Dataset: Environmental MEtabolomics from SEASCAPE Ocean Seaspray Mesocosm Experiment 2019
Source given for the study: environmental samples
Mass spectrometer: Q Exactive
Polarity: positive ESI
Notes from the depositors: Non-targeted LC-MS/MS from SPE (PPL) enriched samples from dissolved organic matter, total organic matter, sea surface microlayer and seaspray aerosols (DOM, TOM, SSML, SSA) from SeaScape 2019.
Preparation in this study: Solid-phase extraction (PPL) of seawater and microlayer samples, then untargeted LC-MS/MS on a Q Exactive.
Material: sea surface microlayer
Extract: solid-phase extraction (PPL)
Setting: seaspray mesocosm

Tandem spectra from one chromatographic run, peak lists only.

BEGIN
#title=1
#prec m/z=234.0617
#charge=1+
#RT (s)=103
90.947 / 2
108.957 / 1
116.052 / 2
135.945 / 6
141.970 / 1
153.956 / 5
159.981 / 2
161.961 / 2
206.029 / 2
234.062 / 100
END

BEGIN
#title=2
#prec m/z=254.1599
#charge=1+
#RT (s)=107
76.981 / 32
103.038 / 39
146.844 / 34
154.085 / 33
174.975 / 40
180.102 / 56
208.096 / 51
236.053 / 40
236.164 / 100
251.060 / 33
END

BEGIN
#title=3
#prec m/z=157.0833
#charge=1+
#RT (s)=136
97.064 / 3
113.022 / 4
126.955 / 6
129.069 / 6
133.949 / 3
133.974 / 3
142.077 / 7
144.966 / 7
151.959 / 5
157.084 / 100
END

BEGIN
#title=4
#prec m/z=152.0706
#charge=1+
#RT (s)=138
92.049 / 1
96.120 / 1
110.060 / 4
124.076 / 2
134.060 / 1
147.153 / 1
152.070 / 100
END

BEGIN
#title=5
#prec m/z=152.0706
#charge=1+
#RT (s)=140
92.049 / 1
110.060 / 3
124.021 / 1
124.075 / 2
134.060 / 1
152.070 / 100
END

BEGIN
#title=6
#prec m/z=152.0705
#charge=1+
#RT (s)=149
110.060 / 4
124.021 / 1
124.076 / 4
152.071 / 100
END

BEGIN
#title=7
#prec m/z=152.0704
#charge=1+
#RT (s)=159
110.060 / 4
124.076 / 1
134.060 / 1
152.070 / 100
END

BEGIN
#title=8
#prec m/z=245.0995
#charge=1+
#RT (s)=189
86.096 / 21
127.121 / 2
171.118 / 3
189.091 / 2
199.075 / 4
199.111 / 5
217.099 / 3
224.739 / 3
227.082 / 7
245.099 / 100
END

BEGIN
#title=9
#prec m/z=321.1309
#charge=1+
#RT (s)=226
73.895 / 5
159.079 / 6
163.028 / 6
207.053 / 14
233.068 / 20
251.079 / 14
277.094 / 16
283.169 / 6
303.141 / 100
321.127 / 52
END

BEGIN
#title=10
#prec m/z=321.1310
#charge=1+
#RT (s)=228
163.027 / 8
177.090 / 5
207.052 / 7
233.068 / 15
251.079 / 10
275.097 / 8
275.138 / 7
277.095 / 17
303.096 / 6
303.141 / 100
END

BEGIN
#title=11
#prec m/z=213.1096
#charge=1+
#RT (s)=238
74.933 / 1
121.103 / 1
135.843 / 1
149.096 / 2
157.101 / 2
159.177 / 1
171.116 / 2
185.096 / 3
195.080 / 3
213.110 / 100
END

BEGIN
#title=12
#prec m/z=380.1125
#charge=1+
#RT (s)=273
214.992 / 6
219.030 / 14
222.018 / 34
248.034 / 50
249.042 / 48
263.056 / 14
292.061 / 100
293.069 / 16
307.084 / 64
337.094 / 77
END

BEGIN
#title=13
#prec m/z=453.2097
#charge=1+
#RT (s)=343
75.048 / 10
85.002 / 10
122.071 / 11
177.124 / 9
198.068 / 8
205.207 / 10
328.988 / 9
395.210 / 28
435.220 / 100
441.539 / 10
END

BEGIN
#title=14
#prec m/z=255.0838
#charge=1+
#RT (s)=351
108.000 / 6
119.086 / 6
199.076 / 7
209.096 / 11
209.134 / 6
219.103 / 7
220.142 / 6
221.274 / 7
227.107 / 15
255.081 / 100
END

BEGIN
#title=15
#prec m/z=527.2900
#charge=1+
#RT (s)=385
526.290 / 36
527.293 / 100
END

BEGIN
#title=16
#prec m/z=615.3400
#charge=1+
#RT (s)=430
614.342 / 17
615.345 / 100
END

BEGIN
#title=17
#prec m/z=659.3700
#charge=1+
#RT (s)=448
658.369 / 100
659.372 / 60
END

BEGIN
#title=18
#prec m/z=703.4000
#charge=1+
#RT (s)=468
66.938 / 1
78.983 / 1
81.042 / 1
87.910 / 1
97.927 / 1
144.115 / 1
275.287 / 1
348.119 / 1
664.745 / 1
703.398 / 100
END

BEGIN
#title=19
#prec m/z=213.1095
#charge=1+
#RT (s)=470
153.090 / 2
157.101 / 2
171.080 / 2
185.095 / 4
185.131 / 1
213.109 / 100
END

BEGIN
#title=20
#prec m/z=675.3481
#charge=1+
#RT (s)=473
163.138 / 5
176.107 / 100
177.115 / 16
200.893 / 6
206.117 / 18
234.113 / 8
366.165 / 5
420.895 / 5
601.348 / 78
675.348 / 42
END

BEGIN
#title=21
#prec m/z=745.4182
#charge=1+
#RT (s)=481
745.418 / 100
END

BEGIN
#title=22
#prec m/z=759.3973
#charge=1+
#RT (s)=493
69.006 / 5
125.003 / 5
356.971 / 5
378.077 / 5
428.359 / 6
564.202 / 6
701.396 / 18
729.624 / 5
739.243 / 5
759.397 / 100
END

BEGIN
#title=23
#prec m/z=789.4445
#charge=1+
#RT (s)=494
121.091 / 1
789.444 / 100
END

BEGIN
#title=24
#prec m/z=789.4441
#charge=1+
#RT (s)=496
789.444 / 100
END

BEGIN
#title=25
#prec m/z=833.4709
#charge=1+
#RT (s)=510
540.468 / 1
833.471 / 100
END

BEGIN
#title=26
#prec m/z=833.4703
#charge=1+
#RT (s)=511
193.149 / 1
833.470 / 100
END

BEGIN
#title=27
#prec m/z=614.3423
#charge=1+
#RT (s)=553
114.066 / 23
270.181 / 28
298.175 / 100
448.243 / 6
614.341 / 29
END

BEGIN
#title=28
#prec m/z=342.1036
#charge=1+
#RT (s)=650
268.978 / 14
282.046 / 6
284.025 / 8
285.009 / 37
286.988 / 6
303.019 / 17
308.062 / 12
324.093 / 100
END

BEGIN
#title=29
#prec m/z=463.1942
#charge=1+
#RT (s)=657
64.003 / 3
107.083 / 3
125.852 / 3
157.973 / 3
285.702 / 3
375.139 / 4
390.217 / 3
391.220 / 9
445.276 / 28
463.193 / 100
END

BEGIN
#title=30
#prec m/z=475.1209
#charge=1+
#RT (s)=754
149.023 / 29
171.005 / 12
235.097 / 30
241.033 / 23
257.078 / 62
331.211 / 17
334.795 / 5
403.230 / 45
417.114 / 15
475.120 / 100
END

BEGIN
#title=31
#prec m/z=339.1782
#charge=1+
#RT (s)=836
56.973 / 1
68.959 / 1
118.036 / 1
149.023 / 8
167.033 / 12
181.964 / 1
182.833 / 1
253.107 / 14
271.831 / 1
339.177 / 100
END

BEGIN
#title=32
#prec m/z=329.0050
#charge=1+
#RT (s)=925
98.984 / 100
116.995 / 8
174.991 / 5
268.263 / 26
END

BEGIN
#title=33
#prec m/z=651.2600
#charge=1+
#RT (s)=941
336.120 / 67
337.124 / 100
338.126 / 65
END

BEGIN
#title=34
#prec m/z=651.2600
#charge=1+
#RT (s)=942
336.120 / 65
337.123 / 100
338.126 / 67
END

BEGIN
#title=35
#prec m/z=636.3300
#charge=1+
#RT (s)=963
59.049 / 31
70.083 / 5
104.965 / 6
106.948 / 10
136.959 / 100
195.001 / 29
197.779 / 6
238.147 / 5
311.222 / 5
610.267 / 8
END

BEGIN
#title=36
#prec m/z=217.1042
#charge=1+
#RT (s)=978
84.117 / 2
114.891 / 2
171.115 / 5
175.111 / 2
181.047 / 2
184.227 / 2
199.110 / 6
201.887 / 2
202.076 / 4
217.104 / 100
END

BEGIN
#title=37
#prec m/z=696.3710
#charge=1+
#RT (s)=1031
59.049 / 32
87.045 / 7
138.958 / 100
188.012 / 7
196.999 / 26
267.303 / 8
375.012 / 7
392.066 / 7
434.969 / 8
592.287 / 7
END

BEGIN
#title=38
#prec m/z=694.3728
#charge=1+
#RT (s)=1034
55.062 / 5
59.049 / 31
136.960 / 100
195.002 / 28
323.958 / 6
492.868 / 7
657.531 / 9
691.496 / 6
END

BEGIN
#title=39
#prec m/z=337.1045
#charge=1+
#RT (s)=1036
54.036 / 5
63.957 / 4
107.943 / 5
156.059 / 5
161.058 / 4
169.803 / 4
337.104 / 100
END

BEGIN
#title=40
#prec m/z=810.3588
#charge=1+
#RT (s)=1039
135.080 / 10
147.080 / 4
161.096 / 9
173.096 / 36
234.112 / 100
290.138 / 13
483.209 / 4
END

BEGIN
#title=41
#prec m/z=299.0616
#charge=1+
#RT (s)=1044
60.925 / 40
99.091 / 42
100.075 / 71
173.943 / 38
206.154 / 42
222.862 / 38
240.231 / 100
253.125 / 46
285.027 / 76
292.213 / 38
END

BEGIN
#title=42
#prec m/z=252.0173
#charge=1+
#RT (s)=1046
57.957 / 58
84.935 / 76
89.968 / 64
105.067 / 73
152.840 / 100
202.113 / 63
229.002 / 83
END

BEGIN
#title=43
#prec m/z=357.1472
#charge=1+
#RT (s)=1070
60.068 / 4
64.060 / 4
71.994 / 7
97.921 / 4
99.958 / 4
108.024 / 6
124.888 / 5
253.725 / 4
342.091 / 5
357.147 / 100
END

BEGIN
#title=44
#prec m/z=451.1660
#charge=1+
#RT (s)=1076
117.010 / 11
165.031 / 24
175.015 / 20
275.067 / 14
321.028 / 11
331.130 / 100
377.091 / 28
387.192 / 10
395.101 / 12
433.152 / 9
END

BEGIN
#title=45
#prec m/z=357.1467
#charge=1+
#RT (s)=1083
171.992 / 3
194.221 / 3
209.101 / 3
245.193 / 3
281.322 / 3
312.036 / 3
334.103 / 3
346.655 / 3
350.793 / 4
357.147 / 100
END

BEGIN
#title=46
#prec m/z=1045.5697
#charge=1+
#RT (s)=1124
96.024 / 6
162.807 / 6
404.767 / 7
523.341 / 6
771.430 / 39
969.533 / 9
982.632 / 8
995.537 / 46
1013.545 / 100
1045.567 / 7
END

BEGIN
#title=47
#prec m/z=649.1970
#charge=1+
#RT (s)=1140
135.079 / 13
139.073 / 11
271.150 / 16
355.113 / 6
371.240 / 9
387.234 / 9
429.283 / 23
442.708 / 6
487.324 / 100
649.193 / 7
END

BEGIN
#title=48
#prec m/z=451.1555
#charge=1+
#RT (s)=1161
204.045 / 75
205.052 / 53
217.052 / 28
218.060 / 100
285.009 / 37
297.009 / 88
311.024 / 35
325.039 / 23
339.056 / 23
423.135 / 34
END

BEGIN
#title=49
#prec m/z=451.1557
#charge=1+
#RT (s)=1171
204.044 / 74
205.052 / 50
217.052 / 26
218.059 / 100
285.009 / 32
297.008 / 85
301.002 / 21
311.023 / 33
325.041 / 20
423.135 / 30
END

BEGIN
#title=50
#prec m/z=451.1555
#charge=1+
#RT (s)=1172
204.044 / 68
205.052 / 48
217.053 / 31
218.060 / 100
285.009 / 39
297.009 / 89
301.006 / 25
311.024 / 31
325.040 / 24
423.137 / 31
END

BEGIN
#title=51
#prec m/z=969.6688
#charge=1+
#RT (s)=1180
72.943 / 6
140.992 / 7
201.936 / 6
298.242 / 5
425.907 / 6
772.888 / 8
869.452 / 7
914.714 / 6
969.669 / 100
END

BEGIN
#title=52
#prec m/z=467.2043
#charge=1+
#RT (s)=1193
62.981 / 5
198.964 / 100
242.954 / 55
311.089 / 63
355.079 / 70
467.204 / 23
END

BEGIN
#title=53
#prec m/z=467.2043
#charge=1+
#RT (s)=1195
198.964 / 100
242.954 / 52
311.089 / 67
355.079 / 76
467.204 / 25
END

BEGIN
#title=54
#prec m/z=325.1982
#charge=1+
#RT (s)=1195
54.047 / 5
77.022 / 6
160.181 / 5
226.836 / 6
269.136 / 7
325.199 / 100
END

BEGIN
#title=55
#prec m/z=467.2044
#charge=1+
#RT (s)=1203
198.964 / 100
242.954 / 61
311.089 / 75
355.079 / 82
467.204 / 26
END

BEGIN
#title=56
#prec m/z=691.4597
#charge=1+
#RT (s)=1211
56.941 / 4
97.010 / 5
104.964 / 5
226.908 / 5
337.934 / 7
357.146 / 38
365.801 / 5
508.706 / 5
635.628 / 7
691.460 / 100
END

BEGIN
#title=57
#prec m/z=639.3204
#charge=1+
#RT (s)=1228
83.048 / 19
117.009 / 23
133.101 / 26
181.026 / 86
243.150 / 24
313.118 / 27
321.027 / 20
331.130 / 17
369.182 / 100
377.087 / 16
END

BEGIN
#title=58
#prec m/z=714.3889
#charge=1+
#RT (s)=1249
83.049 / 15
181.026 / 28
189.031 / 8
227.047 / 9
245.094 / 13
283.109 / 19
313.120 / 53
369.182 / 100
557.206 / 19
613.266 / 10
END

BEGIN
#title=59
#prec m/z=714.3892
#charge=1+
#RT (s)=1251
83.049 / 13
181.026 / 40
189.031 / 9
245.095 / 11
283.108 / 20
313.120 / 44
369.182 / 100
518.537 / 6
557.203 / 16
613.264 / 13
END

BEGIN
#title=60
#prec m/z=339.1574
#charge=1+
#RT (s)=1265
91.057 / 5
142.938 / 100
339.161 / 18
END
